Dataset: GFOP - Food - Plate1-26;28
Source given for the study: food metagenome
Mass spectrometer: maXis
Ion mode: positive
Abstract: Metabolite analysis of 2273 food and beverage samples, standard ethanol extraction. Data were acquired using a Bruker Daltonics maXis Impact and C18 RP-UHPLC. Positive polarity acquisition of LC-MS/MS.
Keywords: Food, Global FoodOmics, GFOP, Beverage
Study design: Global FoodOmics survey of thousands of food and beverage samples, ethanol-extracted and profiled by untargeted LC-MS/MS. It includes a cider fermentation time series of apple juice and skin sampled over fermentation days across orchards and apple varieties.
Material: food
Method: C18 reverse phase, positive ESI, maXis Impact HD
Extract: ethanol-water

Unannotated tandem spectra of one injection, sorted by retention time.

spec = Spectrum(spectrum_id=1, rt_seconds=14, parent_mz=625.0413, mz=[280.092,540.006,622.029,623.032], abundance=[4,11,100,17])

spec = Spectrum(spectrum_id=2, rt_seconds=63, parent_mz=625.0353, mz=[477.989,540.006,622.029,623.031], abundance=[4,10,100,17])

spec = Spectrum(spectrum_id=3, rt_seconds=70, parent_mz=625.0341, mz=[477.990,540.006,558.017,622.029,623.032], abundance=[4,11,4,100,17])

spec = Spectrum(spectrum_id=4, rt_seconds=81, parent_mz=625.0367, mz=[540.006,622.029,623.032], abundance=[10,100,17])

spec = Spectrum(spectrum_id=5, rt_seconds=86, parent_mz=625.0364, mz=[540.006,622.029,623.032], abundance=[10,100,17])

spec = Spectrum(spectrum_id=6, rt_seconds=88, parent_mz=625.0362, mz=[477.990,540.006,622.029,623.032], abundance=[4,10,100,18])

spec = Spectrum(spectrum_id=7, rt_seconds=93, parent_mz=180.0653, mz=[77.039,95.049,105.035,106.038], abundance=[17,20,100,7])

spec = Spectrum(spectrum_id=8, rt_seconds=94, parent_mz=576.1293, mz=[105.034,174.022,180.066,192.033,210.043,218.012,228.054,236.021,254.032,255.036,272.045,277.000,296.044,326.053,327.098,345.107,346.116,353.088,371.087,372.096,397.072,398.075,415.081,416.051,416.086], abundance=[18,9,11,17,44,13,32,49,100,15,46,7,7,5,16,26,9,6,13,6,37,9,93,7,21])

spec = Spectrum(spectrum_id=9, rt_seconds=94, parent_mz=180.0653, mz=[77.039,95.049,105.035,106.039], abundance=[12,20,100,7])

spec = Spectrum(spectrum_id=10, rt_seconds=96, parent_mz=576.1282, mz=[105.035,180.066,192.030,210.044,218.010,219.017,228.056,236.022,254.033,255.034,272.043,296.039,309.094,327.100,328.104,345.110,353.081,371.098,397.071,398.074,415.082,416.083,453.030,510.047], abundance=[10,10,10,20,15,6,12,34,85,13,32,6,5,20,7,31,5,11,31,9,100,17,6,6])

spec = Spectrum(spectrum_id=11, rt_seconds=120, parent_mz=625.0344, mz=[540.006,622.029,623.032], abundance=[10,100,17])

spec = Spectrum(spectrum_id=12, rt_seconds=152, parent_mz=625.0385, mz=[540.006,622.029,623.032], abundance=[11,100,17])

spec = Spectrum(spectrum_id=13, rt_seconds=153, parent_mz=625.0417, mz=[540.006,622.029,623.032], abundance=[11,100,18])

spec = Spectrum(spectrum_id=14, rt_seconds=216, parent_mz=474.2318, mz=[89.061,102.093,115.037,123.118,159.065,176.092,216.122,217.125,242.140,260.116,474.232], abundance=[7,5,7,22,29,5,100,22,5,7,20])

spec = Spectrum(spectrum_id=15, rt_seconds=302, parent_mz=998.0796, mz=[101.072,136.077,211.144,230.114,231.170,249.160,258.108,277.153,292.129,405.213,406.218,421.171,441.306,506.261,534.256,535.259,730.380,730.954,731.456,843.463,844.466,859.508,882.494,882.998,883.503,939.038,939.543,998.078], abundance=[15,10,12,8,14,27,46,17,8,54,12,11,31,10,60,15,13,13,13,20,11,8,16,14,9,12,17,100])

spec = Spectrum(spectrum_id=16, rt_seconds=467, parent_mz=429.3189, mz=[137.094,165.090,166.095,429.318], abundance=[4,42,7,100])

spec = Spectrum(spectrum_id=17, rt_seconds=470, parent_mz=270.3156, mz=[85.102,270.315], abundance=[15,100])

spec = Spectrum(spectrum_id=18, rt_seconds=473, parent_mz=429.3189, mz=[165.091,429.320], abundance=[49,100])

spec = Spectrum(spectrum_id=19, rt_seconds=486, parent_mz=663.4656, mz=[184.072,351.250,365.103,519.410,622.030,663.466], abundance=[12,3,5,3,6,100])

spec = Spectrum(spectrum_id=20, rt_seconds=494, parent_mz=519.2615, mz=[251.046,307.110,363.174,364.174,365.170,419.237,475.305,519.262], abundance=[6,16,19,6,5,7,5,100])

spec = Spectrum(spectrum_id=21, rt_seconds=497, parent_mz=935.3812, mz=[155.070,173.081,241.112,259.115,281.098,282.107,367.135,385.145,453.172,471.189,519.254,539.210,557.221,625.250,643.271,711.267,712.290,797.320,840.842,841.347,883.373,901.365,935.381], abundance=[13,3,3,3,4,4,17,4,9,7,3,12,5,6,3,5,3,4,5,4,4,3,100])

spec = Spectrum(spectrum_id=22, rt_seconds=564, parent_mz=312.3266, mz=[88.076,312.326], abundance=[10,100])

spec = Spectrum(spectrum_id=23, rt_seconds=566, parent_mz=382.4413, mz=[125.003,184.074,236.240,382.441], abundance=[4,19,9,100])

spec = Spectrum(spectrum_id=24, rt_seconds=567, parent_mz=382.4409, mz=[184.071,214.251,236.238,382.440], abundance=[15,3,5,100])

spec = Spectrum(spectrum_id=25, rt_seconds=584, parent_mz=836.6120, mz=[184.073,200.201,238.253,256.264,257.269,274.273,307.264,308.266,476.478,494.496,495.499,496.499,512.504,513.508,514.510], abundance=[45,5,9,27,5,16,12,6,11,100,51,9,74,27,6])

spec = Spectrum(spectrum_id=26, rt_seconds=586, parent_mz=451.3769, mz=[187.037,451.377], abundance=[11,100])

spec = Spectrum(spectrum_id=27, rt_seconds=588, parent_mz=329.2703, mz=[86.096,124.999,184.074,185.078,236.238,237.238,264.268,327.344], abundance=[5,20,100,5,35,6,19,9])

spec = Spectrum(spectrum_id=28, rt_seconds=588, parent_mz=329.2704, mz=[82.066,86.098,125.000,184.073,185.074,236.237,237.242,264.268,265.271,327.346], abundance=[4,5,19,100,5,50,7,14,5,10])

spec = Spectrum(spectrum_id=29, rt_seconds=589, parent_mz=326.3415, mz=[86.097,125.000,184.073,185.079,236.238,237.243,264.270,284.296,326.342], abundance=[10,22,100,4,48,9,20,8,96])

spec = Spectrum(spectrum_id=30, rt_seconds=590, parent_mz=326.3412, mz=[86.098,98.984,125.000,184.073,185.077,236.238,237.241,264.269,284.294,285.298,324.330,326.343], abundance=[6,5,22,100,7,51,5,16,50,13,7,12])

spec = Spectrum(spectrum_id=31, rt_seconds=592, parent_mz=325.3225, mz=[83.086,86.094,124.998,184.074,236.237,264.268,266.284,284.294,285.296], abundance=[4,4,16,77,40,10,10,100,23])

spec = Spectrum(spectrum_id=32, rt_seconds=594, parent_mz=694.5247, mz=[146.982,184.073,307.269,474.477,510.484,511.492,514.459,515.415,515.462,599.507,638.454,639.459,694.523], abundance=[4,11,2,2,2,3,20,2,4,2,15,4,100])

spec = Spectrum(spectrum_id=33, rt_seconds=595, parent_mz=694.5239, mz=[146.979,159.115,184.074,359.258,360.254,511.491,514.462,515.458,529.505,557.451,638.451,639.454,694.524], abundance=[17,5,25,26,9,14,53,16,5,6,41,10,100])

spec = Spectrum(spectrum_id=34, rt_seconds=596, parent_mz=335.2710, mz=[86.096,124.999,184.073,185.077,236.237,237.242,264.269], abundance=[5,21,100,6,56,7,17])

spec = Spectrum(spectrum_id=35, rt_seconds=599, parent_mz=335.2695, mz=[86.097,125.000,184.073,185.078,236.238,237.241,264.268], abundance=[8,16,100,5,48,6,18])

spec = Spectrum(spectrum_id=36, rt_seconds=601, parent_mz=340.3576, mz=[82.065,86.098,124.998,184.074,185.076,236.237,237.241,264.269,338.341,340.360], abundance=[4,8,20,100,5,53,10,15,9,31])

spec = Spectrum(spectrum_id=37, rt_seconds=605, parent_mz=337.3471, mz=[86.097,125.000,184.074,185.077,236.238,237.240,264.270], abundance=[5,24,100,4,58,9,15])

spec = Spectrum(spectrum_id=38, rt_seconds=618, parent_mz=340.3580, mz=[102.089,125.000,184.073,185.073,236.239,237.239,256.261,262.253,264.270,338.340,340.358], abundance=[3,12,67,3,32,6,3,8,11,4,100])

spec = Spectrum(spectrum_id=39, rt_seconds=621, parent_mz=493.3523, mz=[184.075,271.191,299.225,327.251,383.317,453.335,493.347], abundance=[15,20,21,15,21,24,100])

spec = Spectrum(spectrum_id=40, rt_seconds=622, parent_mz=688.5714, mz=[184.074,237.227,252.267,256.262,270.276,288.289,311.260,508.508,509.513,526.522,527.518,547.371,547.472,548.473,549.478], abundance=[38,4,6,10,16,8,6,48,13,16,5,4,100,45,6])

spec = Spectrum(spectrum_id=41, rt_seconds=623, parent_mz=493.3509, mz=[184.075,187.037,243.159,265.137,355.284,383.320,384.327,493.351], abundance=[20,17,31,14,15,22,19,100])

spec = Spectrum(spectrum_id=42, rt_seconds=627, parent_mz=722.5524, mz=[133.088,184.073,307.268,337.275,540.475,585.489,720.507,722.555], abundance=[1,13,1,1,1,2,1,100])

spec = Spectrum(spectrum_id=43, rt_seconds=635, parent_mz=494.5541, mz=[187.036,492.555], abundance=[87,100])

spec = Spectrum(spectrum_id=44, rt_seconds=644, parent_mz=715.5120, mz=[237.223,250.253,263.236,264.268,265.271,516.516,534.526,535.528,573.489,574.489,575.493,696.579], abundance=[6,23,6,32,6,4,8,4,100,33,10,4])

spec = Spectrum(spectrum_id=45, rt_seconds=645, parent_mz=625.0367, mz=[540.007,622.029,623.032], abundance=[10,100,17])

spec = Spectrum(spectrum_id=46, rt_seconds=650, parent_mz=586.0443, mz=[285.238,313.275,314.280,339.289,393.971,455.988,475.994,549.486,550.487,558.017,559.024,586.042], abundance=[5,12,5,7,5,9,7,6,5,100,10,32])

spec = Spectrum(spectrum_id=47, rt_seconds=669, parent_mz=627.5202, mz=[327.251,355.285,356.290,381.301,477.995,521.459,537.449,542.008,624.034,625.039], abundance=[5,28,7,9,5,9,6,10,100,21])

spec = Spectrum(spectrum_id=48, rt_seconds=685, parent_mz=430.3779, mz=[109.101,149.096,151.077,159.116,163.113,164.083,165.090,166.095,177.089,177.127,187.114,191.105,205.122,206.126,219.135,233.152,430.382], abundance=[5,10,7,5,16,17,100,20,6,6,7,11,16,7,7,9,20])

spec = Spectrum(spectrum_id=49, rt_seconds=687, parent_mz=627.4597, mz=[327.256,405.298,427.289,517.426,518.433,539.408,542.012,560.026,561.446,562.449,563.437,622.009,623.044,624.033,625.037,627.461], abundance=[6,7,6,7,4,9,13,5,9,5,5,5,5,100,25,93])

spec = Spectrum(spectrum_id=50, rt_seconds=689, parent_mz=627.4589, mz=[327.249,349.231,517.426,542.007,560.018,561.445,623.038,624.035,625.035,627.458], abundance=[7,5,5,11,8,5,5,100,15,58])

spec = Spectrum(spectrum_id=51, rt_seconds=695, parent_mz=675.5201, mz=[95.087,184.073,321.239,337.271,355.280,356.290,383.312,419.274,447.303,521.455,535.465,587.458,673.440,673.506,675.517], abundance=[5,34,18,9,7,4,5,4,9,4,4,11,3,16,100])
